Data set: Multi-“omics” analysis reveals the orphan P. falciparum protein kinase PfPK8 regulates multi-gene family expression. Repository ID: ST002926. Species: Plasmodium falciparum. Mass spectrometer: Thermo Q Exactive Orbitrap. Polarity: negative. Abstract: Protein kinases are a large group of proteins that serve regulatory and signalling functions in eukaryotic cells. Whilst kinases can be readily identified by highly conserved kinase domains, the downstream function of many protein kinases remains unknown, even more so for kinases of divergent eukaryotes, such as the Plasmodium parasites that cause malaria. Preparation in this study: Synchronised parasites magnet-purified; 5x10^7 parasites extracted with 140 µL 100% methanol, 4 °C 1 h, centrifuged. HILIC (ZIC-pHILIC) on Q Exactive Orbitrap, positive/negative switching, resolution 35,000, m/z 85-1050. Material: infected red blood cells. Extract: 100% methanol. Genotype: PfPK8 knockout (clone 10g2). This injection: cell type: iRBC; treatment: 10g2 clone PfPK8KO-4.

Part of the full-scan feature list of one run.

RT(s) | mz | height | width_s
227 | 810.529 | 1.1e7 | 14
227 | 786.529 | 1.0e7 | 14
227 | 788.544 | 8.9e6 | 18
227 | 784.513 | 5.6e6 | 13
227 | 835.534 | 5.3e6 | 16
227 | 836.542 | 5.1e6 | 15
227 | 834.528 | 4.7e6 | 13
227 | 325.184 | 4.5e6 | 11
227 | 760.514 | 4.3e6 | 15
227 | 861.549 | 4.2e6 | 16
227 | 311.169 | 4.1e6 | 10
227 | 808.513 | 3.5e6 | 13
227 | 404.761 | 2.8e6 | 14
227 | 776.552 | 2.6e6 | 21
227 | 392.761 | 2.5e6 | 16
227 | 859.534 | 2.5e6 | 13
227 | 782.498 | 1.8e6 | 13
227 | 265.148 | 1.6e6 | 9
227 | 885.549 | 1.5e6 | 16
227 | 758.499 | 1.3e6 | 14
227 | 833.518 | 1.3e6 | 13
227 | 883.534 | 1.3e6 | 12
227 | 297.153 | 1.1e6 | 9
227 | 379.753 | 9.8e5 | 15
227 | 857.519 | 9.3e5 | 9
227 | 911.565 | 8.7e5 | 14
227 | 1011.763 | 7.0e5 | 14
227 | 985.747 | 6.5e5 | 13
227 | 699.495 | 6.0e5 | 16
227 | 671.466 | 5.9e5 | 16
227 | 832.510 | 5.8e5 | 15
227 | 90.061 | 5.7e5 | 14
227 | 807.502 | 5.6e5 | 11
227 | 849.550 | 5.2e5 | 15
227 | 87.394 | 5.0e5 | 13
227 | 465.304 | 4.8e5 | 14
228 | 391.753 | 1.5e6 | 13
228 | 673.481 | 1.3e6 | 17
229 | 109.004 | 1.4e6 | 31
230 | 701.511 | 5.0e5 | 11
230 | 789.548 | 3.8e6 | 18
230 | 311.296 | 1.2e6 | 20
231 | 393.769 | 2.8e6 | 15
231 | 305.249 | 5.4e5 | 16
232 | 91.022 | 4.8e5 | 11
233 | 863.565 | 5.2e6 | 18
233 | 329.249 | 7.0e5 | 13
234 | 283.264 | 3.5e7 | 33
234 | 281.249 | 2.6e7 | 16
235 | 279.233 | 3.4e6 | 18
235 | 269.249 | 2.8e6 | 14
235 | 511.304 | 2.1e6 | 12
235 | 255.261 | 6.4e5 | 6
236 | 224.028 | 1.3e6 | 37
236 | 163.062 | 8.7e5 | 39
236 | 303.233 | 7.8e5 | 17
237 | 509.289 | 8.4e5 | 12
238 | 255.233 | 3.8e7 | 30
238 | 483.273 | 1.6e6 | 11
238 | 241.217 | 1.3e6 | 13
238 | 277.217 | 1.2e6 | 15
238 | 389.077 | 1.2e6 | 31
238 | 445.085 | 1.1e6 | 28
238 | 253.217 | 1.1e6 | 14
238 | 297.244 | 8.3e5 | 13
238 | 446.085 | 5.6e5 | 28
238 | 91.022 | 5.0e5 | 5
239 | 223.028 | 8.1e6 | 38
239 | 298.047 | 2.7e6 | 36
239 | 373.064 | 1.1e6 | 33
239 | 225.025 | 8.0e5 | 37
239 | 285.207 | 6.6e5 | 11
239 | 283.231 | 6.4e5 | 8
239 | 241.039 | 5.8e5 | 26
239 | 299.026 | 5.3e5 | 27
240 | 315.058 | 1.4e6 | 35
242 | 271.192 | 8.6e5 | 11
242 | 269.212 | 8.2e5 | 10
242 | 313.202 | 5.2e5 | 9
243 | 297.047 | 1.0e7 | 36
243 | 371.066 | 5.5e6 | 31
243 | 637.505 | 1.1e6 | 28
243 | 639.520 | 7.5e5 | 25
243 | 213.186 | 5.6e5 | 10
243 | 149.009 | 5.4e5 | 33
243 | 736.491 | 5.3e5 | 25
244 | 299.044 | 1.6e6 | 33
244 | 257.176 | 1.2e6 | 9
245 | 313.078 | 3.4e6 | 34
245 | 199.170 | 2.0e6 | 11
246 | 820.571 | 7.8e6 | 63
246 | 818.555 | 2.6e6 | 43
246 | 792.542 | 2.1e6 | 31
246 | 714.508 | 1.9e6 | 43
246 | 740.524 | 1.8e6 | 41
246 | 712.492 | 1.6e6 | 26
246 | 844.570 | 1.2e6 | 26
246 | 738.508 | 1.2e6 | 28
246 | 665.536 | 1.1e6 | 26
246 | 764.521 | 1.0e6 | 27
246 | 842.555 | 8.8e5 | 25
246 | 743.543 | 8.4e5 | 43
246 | 663.521 | 8.3e5 | 27
246 | 241.181 | 5.8e5 | 10
246 | 817.543 | 5.4e5 | 19
246 | 688.491 | 5.1e5 | 45
246 | 868.572 | 4.9e5 | 21
248 | 165.041 | 4.6e6 | 42
248 | 243.160 | 1.5e6 | 9
248 | 285.171 | 5.6e5 | 9
249 | 806.554 | 7.5e5 | 43
249 | 253.075 | 7.2e5 | 16
249 | 185.155 | 6.0e5 | 9
250 | 821.575 | 3.4e6 | 50
250 | 794.555 | 1.8e6 | 49
250 | 741.527 | 7.2e5 | 43
250 | 804.582 | 5.3e5 | 15
250 | 667.551 | 5.2e5 | 22
250 | 834.592 | 5.0e5 | 43
251 | 716.523 | 4.1e6 | 45
251 | 742.539 | 1.8e6 | 41
251 | 240.060 | 1.5e6 | 36
251 | 816.540 | 9.3e5 | 27
251 | 715.512 | 7.2e5 | 42
252 | 848.602 | 2.1e6 | 97
252 | 227.165 | 6.7e5 | 9
253 | 846.586 | 1.5e6 | 48
254 | 171.139 | 1.7e6 | 9
254 | 229.145 | 1.6e6 | 9
254 | 766.535 | 1.0e6 | 44
254 | 718.531 | 4.8e5 | 43
254 | 239.060 | 8.7e6 | 40
254 | 403.306 | 1.8e6 | 27
254 | 375.275 | 1.6e6 | 26
254 | 241.056 | 8.0e5 | 38
254 | 524.299 | 5.4e5 | 13
254 | 271.155 | 5.3e5 | 9
257 | 213.150 | 6.7e5 | 11
260 | 157.123 | 3.8e6 | 10
260 | 215.129 | 2.0e6 | 9
260 | 599.320 | 1.3e6 | 16
261 | 257.139 | 5.0e5 | 13
267 | 199.134 | 6.7e5 | 9
268 | 201.113 | 2.1e6 | 9
268 | 205.160 | 7.8e5 | 45
269 | 143.108 | 1.3e6 | 16
277 | 285.207 | 5.0e5 | 9
279 | 185.118 | 5.4e5 | 9
280 | 187.098 | 2.3e6 | 7
281 | 478.294 | 4.9e5 | 13
282 | 129.092 | 7.1e5 | 10
283 | 109.004 | 1.2e6 | 36
286 | 271.192 | 6.9e5 | 6
286 | 215.093 | 6.3e5 | 7
286 | 452.280 | 5.5e5 | 9
287 | 173.082 | 1.9e6 | 6
287 | 171.103 | 8.8e5 | 7
287 | 313.119 | 5.6e5 | 7
287 | 237.125 | 5.2e5 | 8
288 | 185.106 | 3.9e6 | 5
288 | 634.321 | 2.8e6 | 5
288 | 316.657 | 1.6e6 | 5
288 | 547.733 | 1.1e6 | 6
288 | 364.820 | 7.8e5 | 5
288 | 298.190 | 7.7e5 | 5
288 | 157.087 | 6.4e5 | 5
288 | 257.176 | 6.2e5 | 6
288 | 528.267 | 8.1e6 | 6
288 | 371.219 | 7.5e6 | 6
288 | 451.329 | 5.6e6 | 6
288 | 474.236 | 4.6e6 | 6
288 | 487.306 | 3.7e6 | 8
288 | 513.330 | 2.8e6 | 6
288 | 677.497 | 2.7e6 | 5
288 | 739.499 | 2.1e6 | 5
288 | 514.327 | 2.0e6 | 6
288 | 236.614 | 1.9e6 | 5
288 | 370.235 | 1.3e6 | 5
288 | 159.066 | 1.2e6 | 5
288 | 115.076 | 1.0e6 | 5
288 | 713.475 | 1.0e6 | 8
288 | 229.144 | 7.9e5 | 5
288 | 243.160 | 7.8e5 | 5
288 | 498.257 | 7.7e5 | 5
288 | 454.231 | 7.3e5 | 5
288 | 468.247 | 6.8e5 | 5
288 | 101.061 | 6.6e5 | 8
288 | 391.209 | 6.2e5 | 5
288 | 431.251 | 5.9e5 | 5
288 | 215.129 | 5.7e5 | 7
289 | 129.056 | 5.6e5 | 29
297 | 740.523 | 7.0e5 | 143
297 | 257.151 | 6.9e5 | 18
313 | 109.004 | 8.4e5 | 12
327 | 109.004 | 1.0e6 | 12
335 | 109.004 | 1.1e6 | 17
345 | 382.173 | 7.2e5 | 48
358 | 109.004 | 1.2e6 | 4
369 | 109.004 | 1.3e6 | 15
384 | 415.183 | 5.6e5 | 66
408 | 109.004 | 1.4e6 | 34
414 | 109.004 | 1.5e6 | 7
420 | 109.004 | 1.5e6 | 6
433 | 788.545 | 3.5e6 | 77
433 | 863.565 | 3.0e6 | 84
433 | 744.555 | 2.9e6 | 126
433 | 786.529 | 9.3e5 | 79
433 | 835.533 | 8.5e5 | 81
433 | 861.550 | 6.6e5 | 88
437 | 789.548 | 1.6e6 | 79
439 | 760.513 | 5.2e5 | 69
456 | 109.004 | 1.9e6 | 37
456 | 399.250 | 5.0e5 | 56
458 | 875.684 | 7.7e5 | 27
458 | 221.082 | 5.3e5 | 44
459 | 873.670 | 8.9e5 | 23
460 | 393.769 | 7.9e5 | 63
461 | 151.015 | 2.4e6 | 92
461 | 293.176 | 9.9e5 | 62
461 | 149.994 | 7.1e5 | 74
462 | 129.092 | 1.5e6 | 23
462 | 213.161 | 8.2e5 | 20
462 | 143.108 | 7.6e5 | 22
464 | 763.561 | 3.2e6 | 9
464 | 116.934 | 1.0e6 | 43
464 | 171.103 | 9.7e5 | 9
464 | 193.051 | 8.8e5 | 15
464 | 199.098 | 6.3e5 | 8
464 | 154.087 | 5.9e5 | 11
464 | 91.022 | 5.0e5 | 8
465 | 115.076 | 7.5e6 | 6
465 | 227.202 | 5.7e6 | 57
465 | 109.004 | 2.2e6 | 10
465 | 114.936 | 2.1e6 | 42
465 | 241.156 | 1.7e6 | 9
465 | 439.329 | 7.2e5 | 6
466 | 385.234 | 2.3e7 | 5
466 | 214.145 | 2.7e6 | 5
466 | 597.305 | 8.2e5 | 5
466 | 327.230 | 7.7e5 | 5
466 | 127.076 | 6.8e5 | 5
466 | 157.123 | 6.8e5 | 74
466 | 611.402 | 5.6e5 | 5
466 | 352.065 | 5.3e5 | 5
466 | 242.176 | 5.3e5 | 5
466 | 582.341 | 5.2e5 | 5
466 | 213.077 | 5.1e5 | 5
466 | 201.077 | 5.0e5 | 6
466 | 584.356 | 4.9e5 | 5
467 | 451.329 | 3.8e7 | 5
467 | 677.497 | 2.2e7 | 5
467 | 513.329 | 1.9e7 | 5
467 | 739.498 | 1.9e7 | 5
467 | 225.161 | 1.7e7 | 5
467 | 353.049 | 1.4e7 | 5
467 | 599.320 | 7.3e6 | 5
467 | 101.061 | 6.0e6 | 5
467 | 159.066 | 2.7e6 | 5
467 | 237.125 | 2.5e6 | 9
467 | 316.657 | 1.8e6 | 5
467 | 452.283 | 1.7e6 | 5
467 | 254.698 | 1.6e6 | 5
467 | 524.299 | 1.6e6 | 5
467 | 143.071 | 1.5e6 | 5
467 | 157.051 | 1.2e6 | 6
467 | 229.155 | 1.1e6 | 5
467 | 227.140 | 1.1e6 | 5
467 | 478.294 | 1.1e6 | 5
467 | 480.309 | 1.1e6 | 5
467 | 371.060 | 1.0e6 | 5
467 | 527.346 | 9.7e5 | 5
467 | 753.514 | 9.0e5 | 5
467 | 470.254 | 8.8e5 | 6
467 | 440.311 | 8.7e5 | 5
467 | 571.289 | 8.7e5 | 5
467 | 242.140 | 8.4e5 | 5
467 | 313.119 | 8.1e5 | 4
467 | 497.335 | 8.1e5 | 4
467 | 483.318 | 8.0e5 | 5
467 | 157.087 | 7.7e5 | 5
467 | 498.257 | 7.6e5 | 5
467 | 467.324 | 7.6e5 | 5
467 | 391.285 | 7.3e5 | 4
467 | 596.401 | 6.4e5 | 4
467 | 391.209 | 6.4e5 | 4
467 | 215.093 | 6.2e5 | 11
467 | 271.167 | 6.2e5 | 5
467 | 171.066 | 6.0e5 | 6
467 | 556.325 | 5.9e5 | 5
467 | 185.082 | 5.7e5 | 11
467 | 200.129 | 5.7e5 | 5
467 | 525.236 | 5.2e5 | 4
467 | 805.386 | 5.1e5 | 5
467 | 187.061 | 5.1e5 | 5
467 | 413.240 | 4.8e5 | 5
468 | 474.236 | 9.5e6 | 5
468 | 528.267 | 9.1e6 | 5
468 | 487.306 | 4.9e6 | 7
468 | 129.056 | 3.3e6 | 5
468 | 236.614 | 3.0e6 | 5
468 | 138.056 | 2.8e6 | 5
468 | 127.040 | 2.1e6 | 5
468 | 201.124 | 1.9e6 | 5
468 | 128.035 | 1.9e6 | 5
468 | 121.030 | 1.9e6 | 4
468 | 187.109 | 1.8e6 | 5
468 | 117.056 | 1.7e6 | 5
468 | 134.047 | 1.4e6 | 5
468 | 634.321 | 1.4e6 | 5
468 | 369.251 | 1.3e6 | 5
468 | 87.045 | 9.5e5 | 5
468 | 667.423 | 9.5e5 | 5
468 | 131.035 | 9.4e5 | 5
468 | 457.247 | 9.4e5 | 6
468 | 217.119 | 8.7e5 | 40
468 | 99.009 | 8.6e5 | 5
468 | 471.262 | 8.6e5 | 7
468 | 370.234 | 8.1e5 | 5
468 | 145.051 | 8.1e5 | 5
468 | 143.035 | 7.2e5 | 5
468 | 190.054 | 6.5e5 | 4
468 | 454.231 | 6.1e5 | 5
468 | 344.035 | 6.0e5 | 5
468 | 221.093 | 5.6e5 | 5
468 | 85.029 | 5.4e5 | 5
468 | 251.104 | 5.3e5 | 5
469 | 713.474 | 8.3e5 | 11
478 | 109.004 | 9.1e5 | 6
488 | 109.004 | 9.8e5 | 10
488 | 308.125 | 7.8e5 | 34
503 | 109.004 | 9.7e5 | 13
508 | 89.024 | 5.5e5 | 9
509 | 109.004 | 9.5e5 | 11
509 | 300.135 | 4.9e5 | 40
516 | 89.024 | 1.2e6 | 8
526 | 89.024 | 3.1e6 | 11
540 | 89.024 | 5.8e6 | 13
547 | 89.024 | 7.6e6 | 8
549 | 613.389 | 1.5e6 | 15
549 | 458.200 | 8.5e5 | 14
551 | 220.101 | 6.4e6 | 13
553 | 89.024 | 8.1e6 | 20
558 | 109.004 | 1.1e6 | 123
563 | 237.059 | 7.8e5 | 8
570 | 237.066 | 1.7e6 | 6
570 | 237.124 | 8.5e5 | 15
580 | 237.066 | 2.0e6 | 6
580 | 237.124 | 1.3e6 | 6
582 | 237.111 | 1.7e6 | 6
587 | 237.117 | 2.4e6 | 8
588 | 237.071 | 1.7e6 | 20
591 | 237.123 | 1.2e6 | 6
591 | 237.051 | 5.2e5 | 29
595 | 237.066 | 2.2e6 | 4
598 | 237.059 | 1.1e6 | 7
600 | 128.035 | 5.7e6 | 28
601 | 415.183 | 3.2e6 | 21
602 | 689.428 | 2.1e6 | 125
602 | 237.117 | 2.1e6 | 8
603 | 654.285 | 5.2e5 | 20
604 | 416.186 | 7.3e5 | 21
605 | 237.123 | 1.0e6 | 6
606 | 653.282 | 1.6e6 | 22
609 | 135.031 | 2.4e6 | 12
613 | 164.072 | 2.4e6 | 15
619 | 237.060 | 1.2e6 | 9
625 | 237.066 | 5.2e6 | 6
625 | 237.111 | 3.3e6 | 9
625 | 237.124 | 3.0e6 | 7
628 | 237.046 | 6.2e5 | 8
629 | 237.071 | 4.0e6 | 7
629 | 146.046 | 1.3e6 | 26
629 | 237.131 | 1.3e6 | 24
630 | 299.092 | 6.8e6 | 19
630 | 713.289 | 1.3e6 | 27
631 | 237.091 | 3.3e8 | 20
631 | 475.190 | 2.6e7 | 19
631 | 951.388 | 7.0e5 | 32
631 | 1189.486 | 5.4e5 | 28
633 | 237.117 | 5.1e6 | 7
633 | 237.052 | 1.4e6 | 14
633 | 237.138 | 7.7e5 | 11
636 | 237.066 | 3.5e6 | 7
641 | 237.118 | 1.3e6 | 7
641 | 237.071 | 1.2e6 | 7
644 | 497.172 | 1.1e6 | 12
645 | 915.596 | 9.7e5 | 15
645 | 259.073 | 8.5e5 | 28
647 | 109.004 | 7.1e5 | 13
651 | 130.087 | 6.8e6 | 16
652 | 259.130 | 6.4e5 | 17
653 | 514.326 | 1.0e6 | 76
654 | 513.329 | 7.3e5 | 80
654 | 739.498 | 5.8e5 | 83
655 | 740.495 | 5.6e5 | 75
658 | 438.236 | 6.8e5 | 20
659 | 382.173 | 5.2e6 | 17
659 | 233.078 | 4.9e5 | 18
660 | 109.004 | 6.0e5 | 8
664 | 437.168 | 5.1e5 | 17
